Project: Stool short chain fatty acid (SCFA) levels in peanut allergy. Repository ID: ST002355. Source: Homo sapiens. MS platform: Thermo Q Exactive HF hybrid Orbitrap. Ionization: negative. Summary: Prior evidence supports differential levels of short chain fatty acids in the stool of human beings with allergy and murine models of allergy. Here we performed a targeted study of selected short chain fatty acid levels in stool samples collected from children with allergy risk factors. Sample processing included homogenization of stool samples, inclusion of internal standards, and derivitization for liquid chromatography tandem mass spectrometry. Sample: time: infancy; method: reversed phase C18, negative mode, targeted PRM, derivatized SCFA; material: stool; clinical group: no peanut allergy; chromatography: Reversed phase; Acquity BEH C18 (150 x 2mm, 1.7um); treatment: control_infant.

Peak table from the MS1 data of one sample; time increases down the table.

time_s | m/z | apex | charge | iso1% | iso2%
392 | 235.8631 | 7.8e3 | - | - | -
392 | 180.9291 | 6.2e3 | - | - | -
392 | 174.9152 | 5.8e3 | - | - | -
393 | 316.8872 | 4.0e3 | - | - | -
393 | 207.9838 | 5.0e3 | - | - | -
393 | 168.9229 | 4.9e3 | - | - | -
393 | 340.8861 | 4.0e3 | - | - | -
393 | 206.0566 | 2.5e4 | - | - | -
393 | 235.9902 | 9.6e3 | - | - | -
393 | 174.9964 | 7.5e3 | - | - | -
393 | 181.0156 | 5.9e3 | - | - | -
393 | 271.1188 | 4.2e3 | - | - | -
393 | 198.9658 | 4.1e3 | - | - | -
393 | 191.9307 | 4.7e3 | - | - | -
393 | 255.8816 | 4.2e3 | - | - | -
393 | 193.9260 | 4.2e3 | - | - | -
394 | 247.0222 | 9.0e3 | - | - | -
394 | 266.0782 | 8.5e3 | - | - | -
394 | 364.1991 | 7.1e3 | - | - | -
394 | 242.8745 | 4.1e3 | - | - | -
394 | 354.8957 | 4.4e3 | - | - | -
394 | 192.0659 | 3.7e3 | - | - | -
395 | 180.9227 | 5.2e3 | - | - | -
395 | 377.8437 | 4.3e3 | - | - | -
395 | 364.8777 | 4.0e3 | - | - | -
395 | 336.0409 | 5.3e3 | - | - | -
395 | 191.9302 | 4.0e3 | - | - | -
395 | 266.1145 | 5.2e3 | - | - | -
395 | 163.0391 | 4.5e3 | - | - | -
395 | 489.8708 | 4.3e3 | - | - | -
395 | 303.9374 | 3.9e3 | - | - | -
395 | 250.0832 | 6.1e3 | - | - | -
396 | 159.1016 | 5.5e3 | - | - | -
396 | 180.8120 | 4.2e3 | - | - | -
396 | 235.9900 | 9.4e3 | - | - | -
396 | 166.9258 | 8.7e3 | - | - | -
396 | 237.9072 | 4.7e3 | - | - | -
396 | 239.1285 | 3.8e3 | - | - | -
397 | 238.0829 | 1.2e4 | - | - | -
397 | 187.0136 | 3.7e3 | - | - | -
397 | 286.9697 | 5.0e3 | - | - | -
397 | 451.1083 | 4.7e3 | - | - | -
397 | 328.0786 | 3.8e3 | - | - | -
397 | 228.9632 | 1.0e4 | - | - | -
397 | 337.1154 | 9.2e3 | - | - | -
397 | 395.9613 | 4.5e3 | - | - | -
397 | 438.8737 | 4.4e3 | - | - | -
397 | 390.9014 | 4.6e3 | - | - | -
397 | 171.8310 | 4.3e3 | - | - | -
397 | 373.9051 | 4.0e3 | - | - | -
398 | 436.8770 | 6.9e3 | - | - | -
398 | 362.1471 | 4.7e3 | - | - | -
398 | 154.9728 | 9.0e3 | - | - | -
398 | 280.0939 | 7.5e3 | - | - | -
398 | 245.1028 | 4.1e3 | - | - | -
398 | 248.8909 | 3.9e3 | - | - | -
399 | 298.9428 | 4.1e3 | - | - | -
399 | 174.9962 | 7.2e3 | - | - | -
399 | 181.0154 | 5.6e3 | - | - | -
399 | 299.1148 | 1.2e4 | - | - | -
400 | 309.9632 | 2.3e4 | - | - | -
400 | 377.9506 | 6.6e3 | - | - | -
400 | 359.9457 | 4.7e3 | - | - | -
400 | 211.0458 | 1.7e4 | - | - | -
400 | 269.0455 | 1.2e4 | - | - | -
400 | 299.9344 | 4.9e3 | - | - | -
400 | 167.0704 | 3.7e3 | - | - | -
401 | 235.8614 | 9.5e3 | - | - | -
401 | 338.0550 | 5.6e3 | - | - | -
401 | 171.0191 | 4.6e3 | - | - | -
401 | 416.0711 | 1.1e4 | - | - | -
401 | 300.0625 | 4.6e3 | - | - | -
401 | 422.2079 | 1.1e4 | - | - | -
401 | 370.0656 | 1.1e4 | - | - | -
401 | 449.2268 | 1.3e4 | - | - | -
401 | 402.1166 | 1.2e4 | - | - | -
401 | 499.2161 | 8.0e3 | - | - | -
401 | 385.2232 | 6.3e3 | - | - | -
401 | 424.2048 | 4.4e3 | - | - | -
401 | 325.9063 | 4.1e3 | - | - | -
402 | 236.9118 | 4.3e3 | - | - | -
402 | 379.9219 | 4.2e3 | - | - | -
402 | 348.0448 | 2.0e4 | - | - | -
402 | 365.8887 | 6.2e3 | - | - | -
403 | 196.9463 | 1.5e4 | - | - | -
403 | 235.9901 | 9.5e3 | - | - | -
403 | 235.0491 | 8.2e3 | - | - | -
403 | 270.0287 | 7.8e3 | - | - | -
403 | 174.9963 | 7.1e3 | - | - | -
403 | 473.1538 | 5.7e3 | - | - | -
403 | 207.9839 | 4.7e3 | - | - | -
403 | 336.8907 | 4.0e3 | - | - | -
403 | 181.0155 | 5.4e3 | - | - | -
403 | 280.8981 | 4.0e3 | - | - | -
403 | 395.9612 | 3.8e3 | - | - | -
403 | 191.9297 | 4.4e3 | - | - | -
403 | 185.0060 | 4.3e3 | - | - | -
403 | 264.9092 | 4.0e3 | - | - | -
403 | 290.0895 | 4.3e3 | - | - | -
403 | 181.9167 | 4.2e3 | - | - | -
